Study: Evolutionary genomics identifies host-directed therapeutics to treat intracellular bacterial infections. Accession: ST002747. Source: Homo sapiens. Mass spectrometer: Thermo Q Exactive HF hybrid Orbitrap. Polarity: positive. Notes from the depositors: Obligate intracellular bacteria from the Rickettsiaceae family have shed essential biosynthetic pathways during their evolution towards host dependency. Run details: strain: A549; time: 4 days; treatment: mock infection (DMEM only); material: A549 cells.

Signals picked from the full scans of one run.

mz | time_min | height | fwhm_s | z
902.699 | 7.17 | 7.4e5 | 5 | -
578.587 | 7.18 | 2.7e6 | 5 | 1
733.557 | 7.18 | 7.3e5 | 6 | 1
438.379 | 7.19 | 8.7e5 | 33 | -
365.305 | 7.19 | 8.4e5 | 7 | 1
771.611 | 7.19 | 7.3e5 | 12 | -
824.616 | 7.19 | 8.1e6 | 5 | 1
830.663 | 7.19 | 4.8e6 | 7 | 1
876.686 | 7.19 | 3.4e6 | 5 | 1
849.684 | 7.19 | 2.8e6 | 4 | -
677.547 | 7.19 | 1.4e6 | 5 | -
1293.877 | 7.19 | 1.3e6 | 5 | 1
789.620 | 7.19 | 8.1e5 | 10 | -
852.684 | 7.20 | 9.5e6 | 7 | -
846.674 | 7.20 | 8.4e6 | 5 | 1
672.593 | 7.20 | 6.2e6 | 6 | 1
774.638 | 7.20 | 4.1e6 | 6 | 1
1152.799 | 7.20 | 2.9e6 | 5 | 1
655.566 | 7.20 | 2.2e6 | 5 | 1
842.718 | 7.20 | 1.3e6 | 7 | 1
809.625 | 7.20 | 1.2e6 | 5 | 1
794.608 | 7.20 | 7.7e5 | 5 | 1
876.645 | 7.20 | 7.5e5 | 6 | -
1289.131 | 7.20 | 7.4e5 | 5 | 1
826.630 | 7.21 | 4.3e6 | 10 | -
836.702 | 7.21 | 9.1e5 | 5 | 1
859.730 | 7.21 | 8.8e5 | 5 | -
747.734 | 7.22 | 2.6e6 | 5 | 1
678.551 | 7.22 | 7.2e5 | 5 | -
823.668 | 7.22 | 9.3e6 | 5 | 1
628.603 | 7.22 | 8.1e6 | 5 | 1
668.595 | 7.22 | 7.1e6 | 6 | 1
650.572 | 7.22 | 3.9e6 | 5 | 1
733.719 | 7.22 | 3.1e6 | 6 | 1
704.667 | 7.22 | 3.0e6 | 5 | 1
698.608 | 7.22 | 8.8e5 | 6 | 1
539.560 | 7.22 | 7.4e5 | 6 | -
646.578 | 7.23 | 5.7e6 | 6 | 1
629.551 | 7.23 | 2.6e6 | 6 | 1
651.532 | 7.23 | 1.9e6 | 5 | 1
860.640 | 7.23 | 1.4e6 | 9 | 1
690.651 | 7.23 | 9.4e5 | 4 | 1
655.528 | 7.24 | 1.7e6 | 5 | 1
822.635 | 7.24 | 2.3e6 | 6 | -
538.558 | 7.24 | 1.7e6 | 5 | -
642.580 | 7.24 | 1.4e6 | 6 | 1
858.711 | 7.24 | 1.4e6 | 7 | -
827.633 | 7.24 | 1.2e6 | 14 | -
822.598 | 7.24 | 1.0e6 | 8 | -
856.679 | 7.25 | 6.5e6 | 8 | 1
848.651 | 7.25 | 1.6e6 | 6 | 1
785.626 | 7.25 | 1.6e6 | 6 | 1
650.608 | 7.25 | 1.4e6 | 6 | 1
626.572 | 7.27 | 9.5e5 | 6 | 1
632.598 | 7.27 | 7.8e5 | 7 | 1
801.655 | 7.29 | 6.4e6 | 3 | -
857.718 | 7.29 | 9.6e5 | 5 | -
836.659 | 7.30 | 5.1e6 | 5 | -
796.666 | 7.30 | 3.3e6 | 5 | 1
854.683 | 7.30 | 3.1e6 | 4 | -
693.544 | 7.30 | 2.7e6 | 4 | 1
798.635 | 7.30 | 2.4e6 | 5 | 1
634.614 | 7.30 | 8.0e5 | 5 | -
688.588 | 7.31 | 6.5e6 | 5 | 1
920.710 | 7.31 | 3.5e6 | 9 | 1
882.695 | 7.31 | 3.0e6 | 7 | 1
1162.819 | 7.31 | 8.7e5 | 4 | 1
301.791 | 7.31 | 8.5e5 | 8 | -
824.649 | 7.33 | 8.3e6 | 6 | -
853.685 | 7.33 | 6.9e6 | 17 | -
782.606 | 7.33 | 4.1e6 | 5 | 1
860.722 | 7.33 | 3.7e6 | 5 | -
850.667 | 7.33 | 2.8e6 | 10 | 1
837.660 | 7.33 | 2.7e6 | 5 | 1
808.622 | 7.33 | 1.9e6 | 5 | 1
709.516 | 7.33 | 8.5e5 | 5 | -
1136.804 | 7.33 | 5.1e6 | 6 | -
424.363 | 7.33 | 9.2e5 | 32 | -
652.624 | 7.33 | 7.3e5 | 11 | -
1138.809 | 7.34 | 1.4e6 | 5 | -
886.737 | 7.34 | 9.4e5 | 7 | 1
622.577 | 7.34 | 8.7e5 | 6 | -
529.462 | 7.35 | 5.4e6 | 5 | 1
825.653 | 7.35 | 4.1e6 | 6 | -
861.725 | 7.35 | 1.8e6 | 5 | -
1153.831 | 7.35 | 1.2e6 | 5 | 1
666.567 | 7.36 | 6.1e6 | 4 | 1
671.522 | 7.36 | 1.3e6 | 4 | 1
473.399 | 7.36 | 1.2e6 | 4 | 1
694.598 | 7.36 | 9.3e5 | 4 | 1
1137.807 | 7.37 | 3.4e6 | 6 | -
628.603 | 7.37 | 3.3e6 | 5 | 1
878.701 | 7.37 | 2.8e6 | 8 | 1
1158.785 | 7.37 | 2.0e6 | 5 | 1
669.595 | 7.37 | 1.9e6 | 5 | -
733.718 | 7.37 | 1.9e6 | 5 | 1
990.745 | 7.37 | 9.4e5 | 6 | 1
786.682 | 7.37 | 8.0e5 | 5 | -
812.697 | 7.38 | 8.6e5 | 6 | -
638.656 | 7.39 | 2.0e6 | 12 | 1
